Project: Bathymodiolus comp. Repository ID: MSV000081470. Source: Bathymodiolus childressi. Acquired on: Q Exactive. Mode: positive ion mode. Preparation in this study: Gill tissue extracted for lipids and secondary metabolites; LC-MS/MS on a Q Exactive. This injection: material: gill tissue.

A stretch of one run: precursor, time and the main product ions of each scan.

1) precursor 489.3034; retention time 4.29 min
52.9049 ... 11 | 55.9160 ... 10
67.0920 ... 83 | 87.0437 ... 11
102.8772 ... 13 | 104.1073 ... 24
165.1255 ... 12 | 184.0737 ... 153
202.0654 ... 51 | 264.0398 ... 180
360.0575 ... 19 | 363.7851 ... 15
418.9956 ... 15 | 489.3039 ... 999

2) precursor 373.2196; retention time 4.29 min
66.9135 ... 49 | 73.0473 ... 44
91.0578 ... 171 | 92.0570 ... 11
93.0544 ... 31 | 104.1073 ... 7
184.0730 ... 7 | 202.0638 ... 6
264.8798 ... 19 | 270.9764 ... 11
278.8653 ... 9 | 285.0096 ... 27
286.0089 ... 26 | 286.1930 ... 5
287.0072 ... 123 | 301.0601 ... 10
305.0191 ... 11 | 312.2877 ... 8
313.1977 ... 9 | 331.8726 ... 6
357.0679 ... 25 | 373.2195 ... 999

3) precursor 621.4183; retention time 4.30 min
99.0656 ... 11 | 104.1075 ... 24
105.1355 ... 11 | 115.0638 ... 11
184.0738 ... 16 | 621.4185 ... 999

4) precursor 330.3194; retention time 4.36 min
85.0891 ... 10 | 98.9845 ... 488
174.9921 ... 29 | 176.9890 ... 40
258.8774 ... 31 | 268.2632 ... 999
269.2665 ... 606 | 270.2699 ... 27
284.8556 ... 13 | 302.8673 ... 38
330.3188 ... 20

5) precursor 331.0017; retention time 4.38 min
98.9845 ... 958 | 100.9888 ... 21
116.9949 ... 15 | 174.9922 ... 40
176.9893 ... 73 | 240.8673 ... 11
258.8767 ... 72 | 268.2634 ... 149
269.2667 ... 999 | 270.2696 ... 95
284.8556 ... 29 | 302.8667 ... 78

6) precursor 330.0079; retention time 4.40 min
98.9845 ... 318 | 174.9921 ... 23
176.9895 ... 18 | 268.2632 ... 999
269.2665 ... 217

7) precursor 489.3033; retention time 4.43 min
67.0402 ... 22 | 67.0437 ... 76
104.1073 ... 47 | 127.0322 ... 11
184.0734 ... 101 | 202.0647 ... 20
264.0398 ... 171 | 360.0610 ... 17
489.3034 ... 999

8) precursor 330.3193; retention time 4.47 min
85.0891 ... 12 | 98.9845 ... 495
116.9950 ... 11 | 174.9920 ... 26
176.9890 ... 36 | 258.8773 ... 39
268.2633 ... 999 | 269.2666 ... 721
270.2694 ... 30 | 284.8549 ... 11
301.8706 ... 10 | 302.8665 ... 45
330.3188 ... 25

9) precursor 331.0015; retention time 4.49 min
98.9845 ... 786 | 100.9887 ... 19
116.9948 ... 15 | 174.9922 ... 38
176.9891 ... 70 | 210.0559 ... 12
258.8768 ... 51 | 268.2633 ... 145
269.2666 ... 999 | 270.2697 ... 103
284.8560 ... 21 | 302.8666 ... 68

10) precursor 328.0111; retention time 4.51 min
98.9846 ... 999 | 116.9950 ... 21
174.9921 ... 111 | 176.9889 ... 19
256.8790 ... 16 | 268.2632 ... 453
300.8685 ... 20

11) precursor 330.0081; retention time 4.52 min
98.9845 ... 249 | 174.9917 ... 18
176.9893 ... 13 | 268.2632 ... 999
269.2664 ... 211

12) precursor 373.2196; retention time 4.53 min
73.0475 ... 49 | 75.0440 ... 5
84.0813 ... 8 | 91.0579 ... 198
92.0617 ... 6 | 93.0545 ... 33
104.1072 ... 9 | 148.9454 ... 6
184.0732 ... 11 | 225.8460 ... 5
262.8803 ... 7 | 264.8434 ... 7
264.8798 ... 23 | 270.9761 ... 12
278.8649 ... 8 | 285.0097 ... 31
286.0085 ... 10 | 287.0065 ... 101
305.0168 ... 12 | 312.2887 ... 7
357.0688 ... 31 | 373.2196 ... 999

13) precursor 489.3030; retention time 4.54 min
51.9655 ... 9 | 67.0429 ... 91
85.0667 ... 11 | 104.1070 ... 42
119.0676 ... 11 | 135.0616 ... 12
172.0819 ... 13 | 183.1340 ... 12
184.0729 ... 81 | 202.0647 ... 44
264.0399 ... 191 | 360.0639 ... 13
446.7778 ... 13 | 489.3039 ... 999

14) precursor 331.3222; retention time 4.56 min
98.9845 ... 999 | 100.9887 ... 28
116.9950 ... 21 | 174.9921 ... 45
176.9889 ... 87 | 210.0554 ... 23
225.9864 ... 11 | 228.0662 ... 13
240.8660 ... 14 | 258.8769 ... 80
268.2632 ... 110 | 269.2665 ... 754
270.2697 ... 171 | 284.8562 ... 26
302.8665 ... 96 | 303.8653 ... 14

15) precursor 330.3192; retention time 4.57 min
85.0891 ... 10 | 98.9845 ... 408
174.9917 ... 24 | 176.9893 ... 31
258.8772 ... 27 | 268.2632 ... 999
269.2665 ... 653 | 270.2698 ... 29
302.8669 ... 31 | 330.3184 ... 22

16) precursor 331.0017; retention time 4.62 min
98.9846 ... 785 | 100.9889 ... 18
116.9948 ... 17 | 174.9919 ... 40
176.9891 ... 67 | 258.8771 ... 51
268.2634 ... 143 | 269.2667 ... 999
270.2699 ... 96 | 284.8567 ... 15
302.8669 ... 56

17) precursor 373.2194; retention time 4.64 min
59.0612 ... 7 | 63.9864 ... 7
73.0474 ... 60 | 84.0812 ... 11
91.0578 ... 214 | 92.0569 ... 13
93.0543 ... 44 | 104.1074 ... 5
202.8340 ... 6 | 225.0392 ... 6
246.8696 ... 6 | 270.9756 ... 24
285.0089 ... 42 | 286.0091 ... 28
286.9086 ... 8 | 287.0067 ... 119
288.0063 ... 12 | 301.0602 ... 23
305.0185 ... 11 | 312.2900 ... 7
357.0679 ... 27 | 373.2198 ... 999

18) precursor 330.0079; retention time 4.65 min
98.9845 ... 204 | 174.9918 ... 15
268.2631 ... 999 | 269.2663 ... 216

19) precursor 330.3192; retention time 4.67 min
85.0891 ... 12 | 98.9845 ... 376
174.9918 ... 21 | 176.9891 ... 31
258.8770 ... 26 | 268.2632 ... 999
269.2665 ... 726 | 270.2696 ... 33
302.8669 ... 36 | 330.3191 ... 25

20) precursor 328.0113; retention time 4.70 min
98.9845 ... 999 | 116.9949 ... 23
174.9920 ... 109 | 176.9890 ... 21
256.8787 ... 13 | 268.2632 ... 524
300.8685 ... 18

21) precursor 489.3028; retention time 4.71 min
66.8987 ... 84 | 104.1073 ... 20
119.1130 ... 13 | 129.1021 ... 14
137.1180 ... 10 | 184.0738 ... 97
202.0657 ... 21 | 226.0844 ... 11
264.0396 ... 151 | 331.9569 ... 11
360.0638 ... 17 | 489.3037 ... 999

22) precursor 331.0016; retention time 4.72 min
98.9845 ... 635 | 100.9888 ... 14
116.9949 ... 10 | 174.9919 ... 29
176.9890 ... 45 | 258.8768 ... 39
268.2632 ... 158 | 269.2665 ... 999
270.2695 ... 100 | 284.8560 ... 15
302.8662 ... 56

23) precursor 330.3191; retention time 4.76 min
98.9845 ... 355 | 174.9921 ... 20
176.9893 ... 29 | 258.8775 ... 23
268.2632 ... 999 | 269.2665 ... 740
270.2698 ... 31 | 284.8567 ... 11
302.8667 ... 32 | 330.3183 ... 23

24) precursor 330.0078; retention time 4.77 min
98.9845 ... 177 | 174.9920 ... 13
268.2632 ... 999 | 269.2665 ... 204

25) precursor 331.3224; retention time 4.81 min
98.9845 ... 947 | 100.9888 ... 22
116.9950 ... 22 | 174.9921 ... 48
176.9890 ... 80 | 210.0562 ... 23
228.0665 ... 11 | 240.8658 ... 13
258.8767 ... 71 | 268.2632 ... 156
269.2665 ... 999 | 270.2695 ... 209
284.8556 ... 27 | 302.8667 ... 96
303.8667 ... 11

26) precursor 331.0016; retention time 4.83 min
98.9845 ... 553 | 100.9888 ... 14
174.9920 ... 26 | 176.9889 ... 39
258.8767 ... 45 | 268.2631 ... 154
269.2665 ... 999 | 270.2695 ... 110
284.8561 ... 10 | 302.8666 ... 51

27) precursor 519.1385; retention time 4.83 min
73.0474 ... 55 | 86.0968 ... 39
91.0578 ... 229 | 104.1074 ... 40
149.0447 ... 146 | 167.0551 ... 365
184.0735 ... 28 | 223.0643 ... 39
225.0428 ... 55 | 239.0955 ... 99
281.0503 ... 101 | 293.1722 ... 26
299.0612 ... 999 | 300.0629 ... 114
344.9761 ... 270 | 359.0276 ... 95
395.0020 ... 26 | 415.0378 ... 39
486.0029 ... 28

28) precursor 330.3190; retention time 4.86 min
85.0890 ... 12 | 98.9845 ... 357
174.9919 ... 18 | 176.9891 ... 26
258.8766 ... 23 | 268.2632 ... 999
269.2665 ... 770 | 270.2695 ... 29
302.8669 ... 25 | 330.3192 ... 27

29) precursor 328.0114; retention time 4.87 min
98.9846 ... 999 | 116.9949 ... 22
174.9921 ... 116 | 176.9888 ... 22
256.8792 ... 16 | 268.2633 ... 697
300.8683 ... 19

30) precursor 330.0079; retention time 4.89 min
98.9845 ... 174 | 174.9922 ... 11
268.2632 ... 999 | 269.2665 ... 204

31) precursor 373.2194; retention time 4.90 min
59.0610 ... 7 | 73.0475 ... 46
75.0441 ... 6 | 91.0578 ... 184
92.0570 ... 10 | 93.0545 ... 31
133.0864 ... 7 | 184.0740 ... 9
246.8683 ... 7 | 251.2295 ... 6
264.8797 ... 21 | 270.9760 ... 12
278.8642 ... 9 | 285.0101 ... 29
286.0089 ... 11 | 287.0068 ... 108
301.0587 ... 7 | 305.0173 ... 11
312.2881 ... 8 | 315.0953 ... 8
357.0682 ... 29 | 373.2197 ... 999

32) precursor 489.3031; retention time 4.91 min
104.0533 ... 14 | 104.1069 ... 27
166.0815 ... 13 | 184.0733 ... 144
202.0644 ... 15 | 264.0394 ... 224
343.2460 ... 17 | 345.3493 ... 17
356.1339 ... 15 | 397.8573 ... 15
489.3037 ... 999

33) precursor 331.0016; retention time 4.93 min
98.9845 ... 476 | 100.9886 ... 12
174.9918 ... 23 | 176.9890 ... 33
258.8770 ... 38 | 268.2633 ... 158
269.2666 ... 999 | 270.2697 ... 100
284.8548 ... 14 | 302.8669 ... 47

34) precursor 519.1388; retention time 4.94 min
73.0475 ... 36 | 91.0577 ... 196
93.8893 ... 21 | 102.0513 ... 23
127.0322 ... 24 | 149.0452 ... 114
167.0555 ... 340 | 184.0735 ... 45
225.0439 ... 36 | 239.0952 ... 88
281.0525 ... 102 | 299.0615 ... 999
300.0629 ... 87 | 344.9767 ... 288
359.0283 ... 131 | 415.0376 ... 34
505.7802 ... 31

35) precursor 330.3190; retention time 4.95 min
85.0892 ... 12 | 98.9846 ... 318
174.9919 ... 20 | 176.9889 ... 28
258.8772 ... 20 | 268.2633 ... 999
269.2666 ... 731 | 270.2696 ... 35
302.8668 ... 26 | 330.3186 ... 27

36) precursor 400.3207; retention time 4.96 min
60.0451 ... 49 | 66.9004 ... 45
70.0656 ... 21 | 114.0248 ... 24
124.0869 ... 21 | 127.0325 ... 737
128.0405 ... 81 | 129.0546 ... 24
154.0432 ... 22 | 156.0589 ... 97
168.0767 ... 999 | 170.0922 ... 141
185.0376 ... 22 | 200.0494 ... 58
201.0565 ... 233 | 202.0644 ... 433
231.1746 ... 29 | 234.0365 ... 221
245.1898 ... 41 | 313.2527 ... 26
341.2845 ... 24 | 400.3208 ... 586

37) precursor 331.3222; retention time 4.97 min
98.9846 ... 929 | 100.9887 ... 22
116.9948 ... 19 | 174.9922 ... 44
176.9891 ... 82 | 210.0560 ... 17
240.8669 ... 11 | 258.8770 ... 69
268.2633 ... 158 | 269.2667 ... 999
270.2698 ... 229 | 284.8568 ... 30
302.8669 ... 73

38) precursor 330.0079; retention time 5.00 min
98.9845 ... 161 | 174.9921 ... 11
268.2633 ... 999 | 269.2665 ... 202

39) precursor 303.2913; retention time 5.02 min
111.1170 ... 13 | 182.8625 ... 12
184.0733 ... 23 | 227.8694 ... 12
233.8803 ... 14 | 240.2321 ... 174
241.2354 ... 999 | 242.2385 ... 179
258.8778 ... 11 | 259.8588 ... 54
262.8739 ... 38 | 277.8689 ... 13
288.8439 ... 10 | 303.2910 ... 12

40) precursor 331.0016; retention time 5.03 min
98.9846 ... 450 | 174.9922 ... 22
176.9889 ... 34 | 258.8769 ... 33
268.2634 ... 144 | 269.2667 ... 999
270.2696 ... 97 | 302.8670 ... 39

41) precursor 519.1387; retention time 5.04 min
66.9064 ... 219 | 72.9950 ... 25
73.0475 ... 67 | 86.0973 ... 32
91.0577 ... 312 | 104.1071 ... 32
149.0453 ... 147 | 167.0555 ... 419
184.0743 ... 51 | 189.0493 ... 35
223.0627 ... 34 | 225.0440 ... 42
239.0950 ... 67 | 271.8228 ... 25
281.0508 ... 115 | 281.9324 ... 27
287.1459 ... 43 | 299.0615 ... 999
300.0634 ... 129 | 344.9752 ... 218
359.0290 ... 109 | 447.2845 ... 31

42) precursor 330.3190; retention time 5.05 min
85.0891 ... 12 | 98.9845 ... 235
174.9919 ... 13 | 176.9892 ... 19
258.8767 ... 16 | 268.2632 ... 999
269.2666 ... 588 | 270.2699 ... 23
302.8657 ... 17 | 330.3188 ... 24

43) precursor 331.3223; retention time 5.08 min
98.9846 ... 827 | 100.9888 ... 22
116.9951 ... 14 | 174.9921 ... 38
176.9891 ... 82 | 210.0566 ... 18
240.8660 ... 10 | 258.8771 ... 62
268.2633 ... 164 | 269.2667 ... 999
270.2697 ... 209 | 284.8565 ... 23
302.8665 ... 69

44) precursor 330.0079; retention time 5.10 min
98.9846 ... 137 | 268.2633 ... 999
269.2666 ... 208

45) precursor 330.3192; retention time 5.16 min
85.0891 ... 11 | 98.9846 ... 301
174.9921 ... 16 | 176.9893 ... 20
258.8772 ... 21 | 268.2633 ... 999
269.2666 ... 734 | 270.2701 ... 33
302.8670 ... 25 | 330.3190 ... 24

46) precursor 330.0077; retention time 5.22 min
98.9846 ... 142 | 174.9924 ... 10
268.2633 ... 999 | 269.2666 ... 212

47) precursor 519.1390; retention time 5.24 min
52.0104 ... 28 | 66.9886 ... 185
66.9925 ... 46 | 73.0473 ... 57
86.0966 ... 30 | 91.0579 ... 317
149.0451 ... 173 | 167.0551 ... 440
184.0727 ... 36 | 223.0647 ... 40
225.0430 ... 25 | 239.0957 ... 129
281.0500 ... 112 | 299.0615 ... 999
300.0620 ... 161 | 344.9755 ... 231
359.0295 ... 132 | 379.2283 ... 27
415.0406 ... 32

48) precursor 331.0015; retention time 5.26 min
98.9846 ... 410 | 174.9924 ... 19
176.9892 ... 38 | 258.8768 ... 33
268.2634 ... 142 | 269.2667 ... 999
270.2699 ... 100 | 302.8670 ... 40

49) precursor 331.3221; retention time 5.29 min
98.9845 ... 715 | 100.9887 ... 19
116.9950 ... 13 | 174.9921 ... 33
176.9891 ... 60 | 210.0563 ... 18
258.8768 ... 65 | 268.2633 ... 154
269.2666 ... 999 | 270.2697 ... 216
284.8561 ... 19 | 302.8667 ... 72

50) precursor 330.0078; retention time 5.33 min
98.9846 ... 139 | 268.2634 ... 999
269.2667 ... 208

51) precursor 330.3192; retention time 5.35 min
98.9845 ... 203 | 174.9917 ... 11
176.9890 ... 15 | 258.8773 ... 15
268.2633 ... 999 | 269.2666 ... 589
270.2693 ... 26 | 302.8669 ... 22
330.3196 ... 26

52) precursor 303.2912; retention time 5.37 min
111.1171 ... 15 | 182.8627 ... 11
184.0731 ... 20 | 227.8689 ... 12
233.8801 ... 14 | 240.2320 ... 167
241.2353 ... 999 | 242.2384 ... 202
258.8768 ... 13 | 259.8590 ... 59
262.8736 ... 37 | 277.8699 ... 12

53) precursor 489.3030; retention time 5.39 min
55.9613 ... 11 | 62.9014 ... 9
86.0973 ... 10 | 99.0373 ... 12
115.0956 ... 9 | 184.0735 ... 54
202.0652 ... 14 | 208.0834 ... 10
218.9933 ... 10 | 264.0392 ... 119
418.9938 ... 15 | 489.3036 ... 999

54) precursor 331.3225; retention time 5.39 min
98.9845 ... 762 | 100.9888 ... 15
116.9947 ... 15 | 174.9920 ... 34
176.9889 ... 62 | 210.0560 ... 13
258.8769 ... 55 | 268.2632 ... 151
269.2665 ... 999 | 270.2697 ... 219
284.8561 ... 20 | 302.8667 ... 60

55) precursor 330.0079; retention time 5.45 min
98.9845 ... 123 | 174.9921 ... 11
268.2632 ... 999 | 269.2665 ... 195

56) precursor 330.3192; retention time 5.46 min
85.0891 ... 11 | 98.9846 ... 234
174.9923 ... 11 | 176.9891 ... 18
258.8768 ... 18 | 268.2634 ... 999
269.2666 ... 740 | 270.2696 ... 33
302.8672 ... 18 | 330.3188 ... 25

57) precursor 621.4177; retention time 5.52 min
63.9253 ... 12 | 70.0334 ... 12
76.9773 ... 11 | 146.9833 ... 13
184.0729 ... 12 | 239.1232 ... 14
269.1661 ... 13 | 448.4947 ... 13
485.4880 ... 12 | 621.4181 ... 999

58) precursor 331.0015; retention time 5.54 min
98.9846 ... 407 | 174.9914 ... 17
176.9889 ... 33 | 258.8767 ... 31
268.2632 ... 154 | 269.2666 ... 999
270.2696 ... 106 | 284.8554 ... 10
302.8673 ... 34

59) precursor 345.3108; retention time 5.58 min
86.0970 ... 15 | 98.9843 ... 19
104.1075 ... 14 | 118.0860 ... 15
126.0552 ... 12 | 210.0567 ... 16
237.8753 ... 15 | 249.9847 ... 13
255.1571 ... 55 | 265.9940 ... 101
266.2479 ... 101 | 273.1681 ... 43
283.2454 ... 47 | 284.2582 ... 999
285.2615 ... 101 | 286.0103 ... 13
287.1456 ... 41 | 300.0237 ... 39
318.0334 ... 39 | 331.8498 ... 12
333.8261 ... 11 | 345.3105 ... 46

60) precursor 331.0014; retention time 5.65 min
98.9846 ... 359 | 174.9920 ... 18
176.9890 ... 31 | 258.8772 ... 31
268.2633 ... 143 | 269.2667 ... 999
270.2699 ... 108 | 284.8546 ... 10
302.8671 ... 35

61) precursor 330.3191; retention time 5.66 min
85.0892 ... 10 | 98.9845 ... 197
176.9890 ... 12 | 258.8774 ... 12
268.2633 ... 999 | 269.2666 ... 598
270.2700 ... 28 | 302.8669 ... 14
330.3193 ... 19

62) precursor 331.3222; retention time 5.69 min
98.9845 ... 615 | 100.9886 ... 15
116.9950 ... 13 | 174.9921 ... 27
176.9891 ... 51 | 258.8771 ... 51
268.2632 ... 152 | 269.2665 ... 999
270.2696 ... 210 | 284.8562 ... 17
302.8665 ... 62

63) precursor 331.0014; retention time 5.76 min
98.9846 ... 350 | 174.9921 ... 19
176.9890 ... 32 | 258.8772 ... 31
268.2633 ... 142 | 269.2666 ... 999
270.2697 ... 103 | 302.8666 ... 35
